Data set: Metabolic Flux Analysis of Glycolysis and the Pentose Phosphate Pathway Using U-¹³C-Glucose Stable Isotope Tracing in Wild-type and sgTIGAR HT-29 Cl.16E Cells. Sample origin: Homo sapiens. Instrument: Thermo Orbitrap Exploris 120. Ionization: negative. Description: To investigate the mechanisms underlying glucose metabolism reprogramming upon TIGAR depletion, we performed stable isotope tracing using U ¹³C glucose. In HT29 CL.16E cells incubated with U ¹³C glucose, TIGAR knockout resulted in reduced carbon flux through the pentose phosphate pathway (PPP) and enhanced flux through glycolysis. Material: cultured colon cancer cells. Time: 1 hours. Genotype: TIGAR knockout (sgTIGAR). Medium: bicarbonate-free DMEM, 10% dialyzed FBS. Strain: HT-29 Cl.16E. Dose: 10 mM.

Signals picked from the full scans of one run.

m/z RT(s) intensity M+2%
513.0755 216 1.9e5 -
96.9221 217 1.0e6 -
146.8668 217 3.2e5 -
182.8616 217 2.6e5 -
194.9058 217 1.7e6 -
135.8948 217 1.7e6 -
132.8864 217 1.6e6 -
156.9122 217 9.3e5 -
367.0272 217 8.2e5 -
285.0015 217 7.7e5 -
129.8930 217 6.2e5 -
257.8192 217 4.4e5 -
114.9195 217 3.8e5 -
195.9059 217 2.6e5 -
154.9157 217 2.1e5 -
166.8366 217 1.8e6 -
270.7980 217 1.5e6 -
168.8320 217 1.3e6 -
130.0874 217 1.2e6 -
232.9247 217 8.3e5 -
150.8867 217 7.5e5 -
208.8453 217 7.1e5 -
152.8837 217 7.1e5 -
178.8588 217 5.9e5 -
180.8596 217 5.9e5 -
272.7951 217 5.7e5 -
212.8394 217 5.4e5 -
174.8609 217 5.2e5 -
177.8600 217 4.6e5 -
219.8454 217 4.5e5 -
255.8221 217 4.3e5 -
275.0539 217 4.1e5 -
226.0833 217 3.3e5 -
200.8062 217 3.3e5 -
342.0829 217 2.8e5 -
182.8566 217 2.6e5 -
154.8808 217 2.6e5 -
229.1346 217 2.4e5 -
520.6035 217 2.3e5 -
170.8294 217 2.0e5 -
462.6449 217 2.0e5 -
208.9346 217 1.9e5 -
278.9814 217 1.9e5 -
114.0561 217 1.5e6 6
195.8112 217 1.4e6 -
112.9225 217 1.4e6 -
266.8039 217 1.3e6 -
210.8423 217 1.0e6 -
85.0043 217 6.3e5 -
114.9207 217 5.2e5 -
283.2643 217 5.1e5 -
348.9329 217 5.0e5 -
134.0473 217 4.2e5 -
346.9317 217 3.7e5 -
344.9317 217 3.4e5 -
234.8024 217 3.2e5 -
342.9338 217 3.0e5 -
328.7566 217 3.0e5 -
442.6767 217 2.9e5 -
239.0772 217 2.8e5 -
345.9329 217 2.7e5 -
231.8029 217 2.7e5 -
580.5593 217 2.6e5 -
230.8011 217 2.5e5 -
111.0200 217 2.4e5 -
794.4230 217 2.2e5 -
522.6006 217 2.1e5 -
233.7998 217 2.0e5 -
350.9290 217 1.9e5 -
618.5496 217 1.9e5 -
202.0788 218 1.8e6 -
132.9002 218 1.1e6 -
203.0673 218 9.6e5 -
323.1071 218 9.6e5 -
116.0717 218 8.2e5 -
179.0561 218 6.5e5 -
169.8315 218 4.3e5 -
201.8020 218 4.0e5 -
444.6739 218 3.9e5 -
236.7994 218 3.5e5 -
221.0460 218 3.1e5 -
810.3970 218 3.1e5 -
84.9512 218 2.8e5 -
84.9907 218 2.8e5 -
173.0568 218 2.7e5 -
221.0600 218 2.5e5 -
225.0543 218 2.3e5 -
814.3911 218 2.3e5 -
458.6508 218 2.3e5 -
446.6708 218 2.3e5 -
152.9367 218 2.2e5 -
138.8901 218 2.2e5 -
176.8594 218 1.9e5 -
796.4194 218 1.9e5 -
184.9272 218 1.2e6 -
159.0411 218 6.4e5 -
253.0929 218 5.7e5 -
170.8333 218 5.3e5 -
326.7596 218 4.6e5 -
576.5651 218 4.4e5 -
518.6065 218 4.2e5 -
578.5622 218 4.0e5 -
504.6296 218 4.0e5 -
562.5881 218 4.0e5 -
502.6325 218 3.7e5 -
84.0455 218 3.5e5 -
500.6355 218 3.4e5 -
148.0526 218 3.3e5 -
172.8301 218 3.0e5 -
564.5853 218 2.8e5 -
558.5942 218 2.5e5 -
506.6263 218 2.1e5 -
331.0970 218 2.0e5 -
172.8425 218 2.0e5 -
636.5206 218 1.9e5 -
792.4251 218 1.9e5 -
199.8050 218 1.5e6 -
153.8686 218 1.3e6 -
155.8656 218 8.9e5 -
74.0239 218 8.5e5 -
560.5910 218 5.2e5 -
168.8362 218 3.7e5 -
574.5679 218 2.8e5 -
516.6093 218 2.4e5 -
324.7626 218 2.3e5 -
620.5469 218 2.0e5 -
812.3938 218 3.1e5 -
808.3998 218 2.7e5 -
824.3737 218 2.1e5 -
281.2486 219 3.5e5 -
828.3675 219 2.8e5 -
146.8635 219 2.7e5 -
460.6478 219 2.6e5 -
592.5391 219 2.0e5 -
119.9470 219 1.1e6 -
116.9285 219 9.7e5 -
144.8664 219 3.3e5 -
826.3708 219 2.3e5 -
594.5363 219 2.0e5 -
192.8563 219 1.9e5 -
121.9441 219 3.9e5 -
189.8613 219 2.9e5 -
190.8593 219 2.5e5 -
88.0404 219 4.6e5 -
284.7749 219 3.4e5 -
286.7720 219 2.7e5 -
294.0066 219 2.7e5 -
282.7778 219 2.4e5 -
119.9470 220 1.4e6 -
219.8454 220 6.5e5 -
255.8221 220 6.3e5 -
257.8192 220 6.3e5 -
221.8424 220 3.7e5 -
309.9412 220 2.6e5 -
146.9660 220 8.3e5 -
231.0235 220 2.3e5 -
71.0139 220 3.5e5 -
331.1278 220 1.9e5 -
118.0412 221 1.3e6 -
156.9908 221 5.2e5 -
135.9210 221 1.9e5 -
179.0561 221 1.4e6 -
116.9725 221 8.3e5 -
101.0244 221 5.0e5 -
108.9020 221 4.1e5 -
110.8990 221 2.8e5 -
118.9696 221 2.6e5 -
85.0295 221 2.5e5 -
123.0484 221 1.9e6 -
378.1422 221 1.5e6 -
367.1053 221 1.2e6 -
85.0043 221 8.9e5 -
132.9464 221 5.2e5 -
377.1458 221 4.5e5 -
372.1221 221 4.5e5 -
72.9931 221 1.9e5 -
389.0852 221 1.3e6 -
75.0088 221 6.4e5 -
413.1160 221 5.8e5 -
275.1080 221 4.4e5 -
366.1089 221 3.5e5 -
407.0957 221 3.5e5 -
316.1214 221 3.3e5 -
184.0729 221 2.6e5 -
394.1019 221 2.1e5 -
83.0251 221 2.1e5 -
167.0657 222 1.8e6 -
113.0244 222 1.3e6 -
317.1178 222 1.1e6 -
118.0510 222 8.9e5 -
455.1630 222 7.1e5 -
119.0350 222 6.3e5 10
269.0794 222 6.0e5 -
88.0404 222 3.8e5 -
313.1044 222 3.6e5 -
286.1039 222 3.4e5 -
449.1427 222 3.3e5 -
311.0976 222 3.2e5 -
333.0776 222 2.9e5 -
211.0726 222 2.5e5 -
